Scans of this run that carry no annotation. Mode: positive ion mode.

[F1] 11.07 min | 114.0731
109.0682:1 108.9581:11 104.0817:1 93.0367:2 92.0525:1 91.0572:100 91.0009:2 90.9476:50 86.0711:4 81.0000:1 80.0343:9 79.0209:1 75.0260:1 73.0467:25 72.9370:73 72.0807:4 72.0442:2 71.0291:21 69.0699:2 68.0496:3 61.0107:1 55.0545:2

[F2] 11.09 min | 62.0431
62.0432:100 59.5213:8 50.3988:3

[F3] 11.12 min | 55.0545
55.0545:100 53.0389:37 53.0025:21 51.0233:2 50.8168:1

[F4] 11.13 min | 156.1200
133.1040:45 132.9762:13 131.9741:8 114.9658:16 113.9637:19 105.0729:100 90.9476:5 81.0004:5 77.0414:6 72.9371:14 70.0000:5

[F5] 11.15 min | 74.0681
74.0680:23 72.0278:6 71.0293:14 68.5264:20 60.5200:10 60.0218:13 59.5212:31 57.0453:6 57.0338:16 56.0578:100 56.0498:35

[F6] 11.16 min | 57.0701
53.0025:100

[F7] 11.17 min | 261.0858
261.0862:100 219.9922:12 215.0700:5 155.0942:2 62.8954:2

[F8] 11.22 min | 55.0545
55.0545:100 53.0389:37 53.0025:22 51.0231:2

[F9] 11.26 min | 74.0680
71.0290:22 69.2677:7 68.5265:15 60.9951:6 59.5213:28 57.0338:17 56.0578:100 56.0497:27

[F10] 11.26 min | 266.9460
266.9461:14 186.9894:100 113.9925:3 92.9496:3

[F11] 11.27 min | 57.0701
53.0026:100

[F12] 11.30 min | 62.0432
62.0432:100 59.5213:8 55.7371:4 51.7873:4

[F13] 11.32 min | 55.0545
55.0545:100 53.0389:40 53.0025:21 52.9216:1

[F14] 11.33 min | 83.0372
81.0329:11 80.0342:44 77.0082:9 72.0276:26 71.0291:100 69.0269:11 60.9577:5 60.0218:10 59.9989:9 58.9980:9 55.0545:52

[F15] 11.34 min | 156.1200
133.1040:34 132.9762:7 131.9740:13 115.9554:5 114.9664:9 113.9636:16 105.0729:100 90.9475:11 82.0651:8 77.0415:17 72.9371:13 71.0194:5

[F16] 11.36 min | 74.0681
74.0679:22 71.0291:14 68.5263:26 60.5200:9 60.0216:10 59.5213:34 57.0337:19 56.0578:100 56.0498:33

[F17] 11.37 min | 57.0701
53.0024:100

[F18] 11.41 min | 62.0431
62.0432:100 57.0546:4

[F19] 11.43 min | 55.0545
55.0545:100 53.0389:40 53.0025:21

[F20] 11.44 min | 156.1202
133.1042:38 132.9765:5 131.9743:11 128.0075:23 114.9659:5 114.0660:5 113.9634:8 110.0598:5 105.0729:100 93.0369:7 90.9474:8 77.0418:5 72.9372:8 68.0859:4

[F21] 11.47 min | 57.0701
53.0026:100

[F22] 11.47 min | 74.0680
71.5296:8 71.0291:26 68.5264:26 60.5202:11 60.0221:5 59.5213:46 57.0337:19 56.0578:100 56.0497:29

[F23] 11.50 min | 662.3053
662.3066:15 644.2922:3 258.1107:2 240.0995:1 184.0730:100 125.0000:1 104.1068:17 92.0790:2 86.0962:5

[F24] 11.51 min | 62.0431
62.0432:100 59.5213:6 57.1252:3 53.1312:3

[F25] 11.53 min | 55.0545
55.0545:100 53.0389:36 53.0025:19 51.0233:2

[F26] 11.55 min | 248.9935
248.9946:6 206.0743:6 203.0010:100 107.0476:72 105.8531:5

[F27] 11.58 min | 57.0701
53.0026:100

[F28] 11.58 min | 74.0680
74.0680:23 71.0290:29 68.5264:34 60.0215:9 59.5213:40 57.0340:17 56.0578:100 56.0497:32

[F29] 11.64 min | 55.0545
55.0545:100 53.0389:38 53.0025:16 51.0233:1

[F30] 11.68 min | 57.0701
53.0025:100

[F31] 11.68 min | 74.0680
74.0681:27 72.0278:10 71.0291:18 69.0267:10 68.5265:17 59.5213:36 57.0337:14 56.0579:100 56.0497:25

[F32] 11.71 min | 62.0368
62.0368:100 59.5212:13 59.4277:6 53.4227:5

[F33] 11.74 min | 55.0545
55.0545:100 53.0389:40 53.0025:18 51.0233:2

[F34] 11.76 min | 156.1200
133.1042:36 132.9754:6 131.9740:10 123.0828:5 121.0673:4 114.9670:6 113.9635:11 105.0729:100 93.0366:6 92.0786:4 90.9471:4 77.0416:14 72.9373:9 64.8940:3 63.0154:4

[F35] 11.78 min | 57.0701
53.0025:100

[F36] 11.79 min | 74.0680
74.0681:24 71.0291:20 68.5265:26 60.0218:7 59.5214:41 58.9980:8 57.0338:16 56.0578:100 56.0497:31

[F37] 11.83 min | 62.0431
62.0432:100 59.5214:4 54.1836:4 52.6789:4

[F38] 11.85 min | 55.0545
55.0545:100 53.0389:35 53.0025:17 51.0234:2

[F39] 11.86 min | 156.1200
133.1042:37 132.9757:7 131.9733:4 123.0832:5 121.0671:4 114.9654:7 113.9638:11 105.0729:100 93.0363:5 90.9479:4 87.0621:4 78.9758:3 77.0416:8 73.9376:4 72.9369:4

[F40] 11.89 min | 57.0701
53.0025:100

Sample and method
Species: Homo sapiens
Preparation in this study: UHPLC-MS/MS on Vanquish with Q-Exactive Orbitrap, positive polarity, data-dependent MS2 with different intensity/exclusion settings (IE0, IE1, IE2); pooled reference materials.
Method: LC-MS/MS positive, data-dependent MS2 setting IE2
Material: serum
Data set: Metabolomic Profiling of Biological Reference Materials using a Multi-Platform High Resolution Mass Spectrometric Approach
